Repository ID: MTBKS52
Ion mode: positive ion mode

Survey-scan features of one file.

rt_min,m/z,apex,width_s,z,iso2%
7.57,155.000,4.6e1,5,-,-
7.57,111.984,2.1e1,5,-,-
7.57,140.999,1.0e1,6,-,-
7.58,323.094,2.5e1,2,-,-
7.59,139.990,2.6e1,6,-,-
7.60,113.022,1.0e1,4,-,-
7.61,266.066,4.3e1,6,-,-
7.61,387.174,2.6e1,4,-,-
7.62,142.968,1.6e1,8,-,-
7.64,169.980,1.7e1,6,-,-
7.64,354.255,1.1e1,5,-,-
7.64,179.148,4.4e1,3,-,-
7.64,154.996,3.7e1,4,-,-
7.64,279.093,1.1e1,4,-,-
7.64,114.974,1.0e1,14,-,-
7.65,161.134,2.7e1,4,-,-
7.65,100.511,2.3e1,6,-,-
7.65,197.159,1.1e1,4,-,-
7.67,102.096,2.0e1,4,-,-
7.67,278.223,1.1e1,4,-,-
7.68,182.991,4.2e1,8,-,-
7.69,179.146,3.1e1,6,-,-
7.71,155.001,3.8e1,7,-,-
7.72,186.962,3.8e1,8,-,-
7.72,111.985,2.4e1,10,-,-
7.73,111.523,1.1e1,5,-,-
7.74,128.955,5.6e1,30,-,-
7.77,102.090,1.9e1,6,-,-
7.81,201.014,3.6e1,6,-,-
7.81,115.964,1.7e1,8,-,-
7.81,112.971,1.1e1,5,-,-
7.82,102.093,2.4e1,5,-,-
7.84,111.523,1.3e1,4,-,-
7.89,111.981,3.0e1,7,-,-
7.89,110.020,2.6e1,41,-,-
7.89,115.970,2.0e1,12,-,-
7.92,112.519,9.7e0,9,-,-
7.93,182.990,3.7e1,5,-,-
7.96,117.960,1.0e1,4,-,-
8.00,140.997,1.3e1,8,-,-
8.01,577.152,4.4e1,2,-,-
8.01,506.228,2.7e1,5,-,-
8.01,394.121,1.6e1,6,-,-
8.02,375.101,2.6e1,5,-,-
8.02,557.159,2.0e1,9,-,-
8.02,223.984,9.7e0,6,-,-
8.03,540.278,2.6e1,3,-,-
8.03,545.230,2.2e1,8,-,-
8.04,139.994,2.2e1,4,-,-
8.04,112.520,1.1e1,2,-,-
8.05,577.163,3.1e1,6,-,-
8.05,169.981,2.2e1,6,-,-
8.05,109.026,1.0e1,5,-,-
8.06,100.510,1.9e1,7,-,-
8.06,258.893,1.5e1,3,-,-
8.07,171.996,1.5e1,3,-,-
8.07,159.966,1.5e1,4,-,-
8.07,112.965,1.0e1,4,-,-
8.08,185.996,1.8e1,4,-,-
8.13,139.991,2.6e1,9,-,-
8.14,130.970,5.3e1,39,-,-
8.14,158.007,1.3e1,2,-,-
8.14,128.953,4.9e1,10,-,-
8.15,576.148,3.3e1,6,-,-
8.15,115.969,1.9e1,4,-,-
8.16,182.986,4.0e1,8,-,-
8.19,505.239,3.8e1,4,-,-
8.19,130.969,5.0e1,25,-,-
8.19,393.106,3.5e1,5,-,-
8.19,115.972,1.7e1,5,-,-
8.20,201.012,3.7e1,13,-,-
8.20,111.984,1.9e1,6,-,-
8.20,185.990,1.7e1,6,-,-
8.21,111.521,1.3e1,20,-,-
8.21,114.971,1.1e1,4,-,-
8.23,102.092,2.3e1,14,-,-
8.27,111.986,3.3e1,3,-,-
8.27,169.981,1.3e1,6,-,-
8.28,128.955,5.8e1,50,-,-
8.28,228.203,3.7e1,9,-,-
8.29,241.892,1.7e1,6,-,-
8.30,171.994,1.0e1,4,-,-
8.31,185.987,1.7e1,8,-,-
8.32,181.125,2.0e1,6,-,-
8.33,186.961,4.1e1,12,-,-
8.33,126.959,1.2e1,3,-,-
8.34,169.984,1.5e1,6,-,-
8.35,139.991,2.0e1,4,-,-
8.37,100.509,2.4e1,7,-,-
8.37,236.949,1.0e1,3,-,-
8.37,229.196,1.0e1,3,-,-
8.38,102.093,2.4e1,6,-,-
8.38,158.009,1.1e1,4,-,-
8.40,143.964,1.7e1,6,-,-
8.41,159.971,1.4e1,7,-,-
8.43,115.966,2.8e1,5,-,-
8.43,100.512,1.9e1,4,-,-
8.43,158.004,9.5e0,6,-,-
8.45,154.998,4.5e1,8,-,-
8.45,110.021,3.0e1,40,-,-
8.46,497.328,9.6e0,5,-,-
8.46,171.998,1.3e1,4,-,-
8.51,159.976,1.1e1,4,-,-
8.52,102.092,2.0e1,5,-,-
8.54,115.969,2.4e1,16,-,-
8.55,142.976,1.3e1,4,-,-
8.55,112.956,1.3e1,6,-,-
8.55,140.997,1.1e1,5,-,-
8.57,169.985,2.8e1,4,-,-
8.58,201.010,3.5e1,6,-,-
8.59,145.963,1.0e1,5,-,-
8.60,100.511,2.3e1,20,-,-
8.60,143.960,1.3e1,7,-,-
8.62,265.108,3.3e1,7,-,-
8.62,171.995,1.1e1,13,-,-
8.63,112.018,5.4e1,48,-,-
8.64,184.992,1.7e1,6,-,-
8.67,111.983,2.4e1,5,-,-
8.67,111.523,1.9e1,48,-,-
8.68,159.966,1.2e1,4,-,-
8.74,102.097,2.3e1,3,-,-
8.76,155.001,4.9e1,21,-,-
8.76,201.013,4.5e1,11,-,-
8.76,185.983,1.1e1,5,-,-
8.78,241.891,2.5e1,5,-,-
8.79,111.985,2.4e1,5,-,-
8.83,184.989,2.2e1,6,-,-
8.86,201.016,3.3e1,6,-,-
8.87,185.992,1.5e1,5,-,-
8.89,169.986,1.4e1,4,-,-
8.90,114.964,1.0e1,2,-,-
8.90,115.968,2.3e1,20,-,-
8.91,182.986,4.1e1,17,-,-
8.92,100.512,2.4e1,10,-,-
8.93,159.975,1.3e1,9,-,-
8.94,142.971,1.6e1,3,-,-
8.94,165.990,1.3e1,5,-,-
8.95,172.001,1.0e1,4,-,-
8.96,130.972,4.4e1,47,-,-
8.96,102.093,2.1e1,8,-,-
8.97,143.966,1.4e1,8,-,-
8.98,143.959,1.3e1,10,-,-
8.99,185.993,1.4e1,9,-,-
9.00,267.131,4.1e1,3,-,-
9.00,475.257,2.6e1,7,-,-
9.01,410.172,2.2e1,4,-,-
9.01,795.330,1.8e1,5,-,-
9.01,100.509,1.8e1,6,-,-
9.01,142.971,1.1e1,9,-,-
9.01,158.010,1.1e1,5,-,-
9.02,121.068,6.3e1,14,-,-
9.02,488.268,2.3e1,3,-,-
9.02,366.053,1.7e1,5,-,-
9.02,275.202,1.0e1,5,-,-
9.03,790.384,4.7e1,5,-,-
9.03,486.107,4.7e1,8,-,-
9.04,369.179,2.3e1,12,-,-
9.06,425.147,3.3e1,5,-,-
9.06,281.106,2.5e1,4,-,-
9.06,321.043,1.1e1,7,-,-
9.07,410.164,2.3e1,3,-,-
9.08,111.985,2.6e1,8,-,-
9.08,169.985,2.1e1,7,-,-
9.09,487.106,2.3e1,4,-,-
9.09,184.988,2.0e1,5,-,-
9.09,117.962,1.5e1,4,-,-
9.10,144.981,1.0e1,4,-,-
9.11,186.965,3.6e1,6,-,-
9.11,102.094,2.1e1,13,-,-
9.11,790.386,1.3e1,6,-,-
9.12,112.520,1.1e1,6,-,-
9.12,366.048,1.4e1,5,-,-
9.15,112.019,5.4e1,25,-,-
9.15,128.955,4.8e1,21,-,-
9.15,171.995,1.2e1,5,-,-
9.16,389.196,2.5e1,5,-,-
9.18,201.010,3.2e1,10,-,-
9.18,186.962,3.2e1,3,-,-
9.18,185.996,1.7e1,4,-,-
9.19,795.357,1.3e1,3,-,-
9.20,182.983,3.9e1,8,-,-
9.20,113.015,1.3e1,4,-,-
9.22,139.991,2.8e1,9,-,-
9.22,140.991,1.2e1,3,-,-
9.22,140.960,1.0e1,3,-,-
9.23,288.295,1.2e1,3,-,-
9.24,425.136,1.7e1,4,-,-
9.25,466.228,4.8e1,5,-,-
9.25,100.511,2.6e1,37,-,-
9.25,142.969,1.4e1,5,-,-
9.26,475.253,1.8e1,2,-,-
9.26,111.521,1.3e1,12,-,-
9.27,112.018,5.4e1,8,-,-
9.27,115.970,2.7e1,8,-,-
9.29,241.885,2.5e1,6,-,-
9.29,159.971,1.3e1,5,-,-
9.29,141.002,1.2e1,4,-,-
9.30,113.969,6.3e1,4,-,-
9.30,182.989,5.4e1,4,-,-
9.32,409.159,2.1e1,3,-,-
